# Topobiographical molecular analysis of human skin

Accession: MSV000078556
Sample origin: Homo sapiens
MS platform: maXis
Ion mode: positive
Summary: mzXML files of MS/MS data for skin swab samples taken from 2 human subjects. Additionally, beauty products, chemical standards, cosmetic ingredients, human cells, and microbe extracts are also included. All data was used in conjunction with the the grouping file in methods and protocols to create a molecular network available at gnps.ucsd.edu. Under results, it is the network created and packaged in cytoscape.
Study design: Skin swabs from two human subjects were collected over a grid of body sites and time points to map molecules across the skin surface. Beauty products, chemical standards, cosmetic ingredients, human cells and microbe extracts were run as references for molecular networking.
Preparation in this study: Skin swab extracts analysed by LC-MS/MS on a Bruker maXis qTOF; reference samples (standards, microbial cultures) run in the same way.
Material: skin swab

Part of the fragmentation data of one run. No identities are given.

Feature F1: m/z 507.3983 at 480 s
133.084   100; 141.164   22; 155.177   23; 177.110   74; 221.140   19; 225.256   18; 239.143   18; 283.174   61; 313.307   66; 357.334   17

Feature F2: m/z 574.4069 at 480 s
109.066   57; 132.084   52; 199.090   52; 202.866   48; 261.108   98; 306.049   52; 337.105   64; 337.225   50; 416.272   50; 572.490   100

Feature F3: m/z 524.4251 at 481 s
133.084   16; 177.110   12; 221.137   4; 269.283   3; 283.173   25; 313.308   10; 357.336   5; 507.424   100; 508.426   26; 509.427   7

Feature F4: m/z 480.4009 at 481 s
133.084   11; 177.111   4; 221.136   3; 239.147   18; 240.151   3; 313.309   6; 357.334   2; 463.397   100; 464.400   28; 465.403   4

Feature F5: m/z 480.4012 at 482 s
133.084   10; 177.110   6; 221.137   2; 239.147   22; 240.151   3; 313.307   5; 357.333   3; 463.398   100; 464.400   22; 465.403   4

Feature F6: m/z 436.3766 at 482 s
133.084   9; 141.161   2; 177.110   9; 178.113   2; 195.121   32; 196.126   4; 313.308   5; 419.371   100; 420.374   25; 421.376   6

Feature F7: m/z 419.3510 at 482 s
107.067   10; 116.053   9; 127.144   12; 133.084   43; 177.110   15; 195.121   100; 196.123   9; 225.253   15; 269.283   10; 313.309   9

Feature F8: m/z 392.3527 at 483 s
125.128   3; 127.150   2; 133.084   27; 151.095   100; 152.098   7; 225.259   4; 313.307   6; 375.344   89; 376.347   26; 377.351   3

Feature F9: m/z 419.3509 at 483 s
125.131   10; 127.145   10; 133.084   58; 149.021   10; 151.094   13; 173.118   12; 177.110   25; 195.121   100; 196.123   14; 313.310   10

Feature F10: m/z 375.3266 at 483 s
107.070   10; 111.115   7; 133.084   31; 151.095   100; 152.099   22; 169.106   7; 169.193   9; 183.210   8; 225.254   11; 337.094   16

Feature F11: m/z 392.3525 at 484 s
111.118   4; 133.085   24; 151.095   100; 152.098   9; 169.195   3; 225.257   4; 313.306   8; 375.345   87; 376.348   19; 377.351   4

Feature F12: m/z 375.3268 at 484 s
107.081   10; 127.148   10; 133.085   32; 149.058   8; 151.094   100; 152.096   15; 183.208   9; 218.164   8; 253.156   8; 334.201   11

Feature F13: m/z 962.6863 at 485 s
117.089   33; 130.056   33; 173.152   67; 231.196   100; 289.238   66; 323.254   33; 424.379   32; 529.279   39; 945.704   46; 946.747   39

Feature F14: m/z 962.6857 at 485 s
117.088   58; 173.153   100; 176.117   47; 191.161   47; 231.195   82; 289.234   60; 290.232   57; 505.351   70; 530.278   60; 946.701   70

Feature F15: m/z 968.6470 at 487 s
193.115   35; 215.147   30; 460.315   32; 505.352   31; 529.275   42; 530.279   40; 963.748   36; 964.739   100; 965.752   42; 966.747   51

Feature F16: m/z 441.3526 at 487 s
108.090   78; 119.086   100; 135.115   70; 137.131   79; 147.117   59; 149.095   91; 191.179   54; 287.234   95; 427.349   75; 438.333   52

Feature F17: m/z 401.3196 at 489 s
105.069   66; 109.100   34; 149.094   37; 160.085   36; 291.264   100; 299.160   39; 358.714   42; 383.334   86; 384.328   41; 399.303   47

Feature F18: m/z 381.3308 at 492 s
105.070   71; 107.970   59; 119.083   67; 121.099   66; 131.085   76; 133.099   81; 159.114   100; 163.144   55; 187.147   91; 262.255   57

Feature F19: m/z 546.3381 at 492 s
125.089   6; 185.113   7; 337.107   8; 338.116   8; 449.381   100; 450.386   27; 450.507   7; 466.407   44; 467.413   13; 510.404   11

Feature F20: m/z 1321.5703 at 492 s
177.092   88; 178.094   60; 179.079   67; 276.174   60; 365.137   88; 377.199   81; 532.545   58; 573.304   100; 1076.491   58; 1319.717   81

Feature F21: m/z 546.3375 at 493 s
133.083   8; 151.106   5; 239.151   7; 337.101   7; 449.381   100; 450.390   28; 451.384   13; 466.407   37; 467.409   19; 468.417   7

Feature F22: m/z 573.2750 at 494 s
142.937   100; 195.061   31; 239.085   50; 405.296   36; 425.322   36; 453.357   25; 469.354   32; 493.345   25; 535.421   23; 571.415   29

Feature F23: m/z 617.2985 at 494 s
142.937   35; 239.085   39; 253.289   30; 297.220   30; 329.237   30; 480.801   72; 497.382   100; 498.378   48; 538.383   32; 615.451   53

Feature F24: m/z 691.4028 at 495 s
97.100   50; 227.127   71; 397.221   71; 415.229   100; 416.232   48; 471.367   47; 483.367   55; 484.368   49; 653.466   57; 689.469   44

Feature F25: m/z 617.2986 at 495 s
130.156   31; 337.106   40; 361.261   32; 481.304   39; 497.380   62; 513.373   35; 537.362   33; 606.938   34; 607.436   58; 615.448   100

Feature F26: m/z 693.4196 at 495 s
112.086   58; 149.065   62; 203.172   58; 298.266   58; 337.100   80; 353.073   69; 365.143   89; 415.222   69; 691.458   100; 691.508   60

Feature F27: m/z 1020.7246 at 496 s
95.081   67; 116.111   64; 173.148   100; 193.001   69; 289.232   75; 291.209   81; 332.230   75; 481.369   72; 615.630   67; 1004.776   75

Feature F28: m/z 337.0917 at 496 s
107.081   14; 127.110   15; 156.058   16; 219.046   14; 298.309   100; 299.308   14; 307.693   18; 314.958   17; 319.082   13; 324.216   14

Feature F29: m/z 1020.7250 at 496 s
115.106   34; 117.093   34; 173.151   100; 199.078   34; 221.110   34; 227.074   33; 289.235   77; 323.029   33; 617.341   56; 710.431   36

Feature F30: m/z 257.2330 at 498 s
103.072   11; 107.085   9; 109.101   9; 111.115   13; 159.108   9; 164.076   10; 229.214   100; 230.218   11; 247.224   22; 248.225   9

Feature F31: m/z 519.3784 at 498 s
173.151   25; 231.195   30; 243.175   20; 269.720   20; 289.230   23; 510.891   100; 511.393   81; 511.892   38; 513.369   30; 513.874   45

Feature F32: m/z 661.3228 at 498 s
142.935   41; 233.072   28; 310.139   18; 317.174   20; 381.302   16; 497.374   18; 541.408   100; 542.409   51; 581.392   49; 623.457   20

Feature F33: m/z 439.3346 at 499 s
119.085   36; 121.101   62; 133.099   86; 135.076   41; 149.095   100; 161.098   43; 163.073   43; 171.118   55; 188.152   40; 423.360   47

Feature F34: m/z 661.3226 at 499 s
142.936   16; 151.031   15; 195.059   16; 239.084   29; 265.101   26; 283.112   15; 361.263   15; 541.404   100; 542.410   31; 581.405   16

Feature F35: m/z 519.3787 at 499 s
115.109   28; 173.150   45; 231.191   26; 298.738   26; 327.758   30; 510.889   100; 511.391   88; 511.896   24; 513.367   44; 513.861   30

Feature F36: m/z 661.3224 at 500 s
195.059   22; 233.082   20; 243.117   24; 265.103   20; 387.235   65; 541.405   100; 542.407   59; 581.399   23; 625.466   40; 626.461   22

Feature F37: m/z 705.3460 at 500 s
142.942   7; 261.104   10; 337.110   10; 343.161   9; 365.133   100; 366.138   19; 367.139   10; 421.350   7; 585.433   34; 586.436   16

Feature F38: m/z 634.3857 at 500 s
238.182   10; 248.214   10; 301.296   11; 327.198   19; 537.434   30; 538.442   22; 554.461   100; 555.456   39; 556.467   17; 559.417   18

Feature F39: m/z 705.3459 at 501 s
163.073   12; 265.100   8; 365.137   100; 366.139   22; 585.435   58; 586.437   18; 603.427   7; 604.446   19; 605.456   7; 703.536   7

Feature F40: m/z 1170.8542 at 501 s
147.114   5; 203.177   6; 257.225   7; 397.382   100; 398.386   27; 399.391   7; 594.470   40; 595.473   18; 599.427   57; 600.429   13

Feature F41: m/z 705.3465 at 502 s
163.072   10; 195.062   8; 239.084   8; 265.103   10; 309.131   8; 361.267   8; 365.135   100; 366.138   36; 585.433   57; 586.437   15

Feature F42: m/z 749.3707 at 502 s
278.727   24; 337.102   55; 365.152   37; 585.440   32; 629.457   100; 630.457   88; 648.476   57; 744.058   34; 746.550   27; 747.555   42

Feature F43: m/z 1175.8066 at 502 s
397.381   40; 398.383   25; 594.470   11; 595.480   22; 596.476   11; 599.427   100; 599.596   8; 600.431   54; 601.434   20; 1173.713   11

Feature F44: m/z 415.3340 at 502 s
95.085   71; 105.071   63; 109.061   66; 121.062   58; 145.102   63; 145.125   71; 159.111   100; 163.151   58; 243.166   58; 412.892   63

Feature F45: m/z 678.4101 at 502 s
337.103   57; 338.104   17; 365.133   100; 366.136   26; 367.139   9; 581.467   5; 598.485   40; 599.493   6; 600.490   7; 603.436   7

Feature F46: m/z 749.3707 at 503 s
173.151   16; 243.115   16; 272.194   17; 337.105   48; 585.440   21; 629.459   100; 630.462   25; 647.478   16; 648.475   17; 649.481   21

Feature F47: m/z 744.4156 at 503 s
135.081   6; 337.104   9; 365.134   14; 629.461   8; 643.512   7; 644.524   11; 647.471   100; 648.469   41; 649.474   16; 742.597   6

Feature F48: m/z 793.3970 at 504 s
261.107   23; 337.107   40; 338.110   36; 481.324   26; 673.484   100; 674.492   53; 675.498   23; 692.492   68; 693.496   31; 791.586   26

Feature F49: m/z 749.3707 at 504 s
115.112   21; 163.071   16; 233.171   15; 239.084   26; 269.716   21; 337.105   17; 629.460   100; 648.474   25; 650.499   16; 747.552   24

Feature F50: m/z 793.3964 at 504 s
337.109   52; 365.133   36; 490.241   30; 673.482   100; 674.497   34; 675.465   37; 691.495   39; 692.500   39; 693.499   57; 790.594   37

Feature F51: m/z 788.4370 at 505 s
179.089   8; 269.141   8; 575.414   11; 673.470   11; 687.532   11; 689.542   10; 691.494   100; 692.498   37; 693.504   17; 694.516   9

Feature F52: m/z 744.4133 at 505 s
203.163   10; 221.146   7; 269.723   10; 337.096   10; 629.458   20; 647.467   100; 648.472   43; 649.480   12; 725.572   8; 742.553   10

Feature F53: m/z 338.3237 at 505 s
93.066   28; 97.100   45; 125.129   30; 135.116   40; 150.132   29; 240.227   85; 247.244   30; 304.305   30; 321.313   100; 336.237   38

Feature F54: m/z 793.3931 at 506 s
245.125   28; 337.104   36; 366.143   49; 481.353   33; 483.365   29; 673.476   100; 674.481   36; 692.491   40; 694.507   29; 791.562   31

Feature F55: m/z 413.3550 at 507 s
105.067   18; 107.085   22; 133.098   23; 145.100   29; 199.145   19; 213.167   18; 301.139   32; 395.365   100; 396.372   40; 411.355   27

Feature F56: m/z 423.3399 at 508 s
105.070   16; 135.116   19; 147.113   17; 149.130   16; 159.116   16; 203.175   16; 217.192   16; 219.172   45; 231.205   24; 327.266   100

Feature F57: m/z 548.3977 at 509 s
115.111   8; 117.089   9; 173.151   21; 174.159   8; 295.222   9; 301.214   12; 539.910   100; 540.410   46; 540.912   27; 542.389   12

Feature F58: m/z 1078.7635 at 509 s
115.112   40; 117.091   80; 135.111   37; 219.932   47; 231.192   100; 233.177   47; 471.274   42; 604.233   40; 609.538   38; 814.253   42

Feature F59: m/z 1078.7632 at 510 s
115.107   34; 132.985   34; 173.153   87; 209.152   35; 231.193   100; 311.246   37; 367.164   37; 406.356   37; 1062.771   37; 1062.821   35

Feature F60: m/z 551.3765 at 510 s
173.152   31; 233.171   19; 269.718   17; 539.911   51; 540.415   100; 540.915   18; 542.387   22; 548.425   56; 548.924   63; 549.426   48
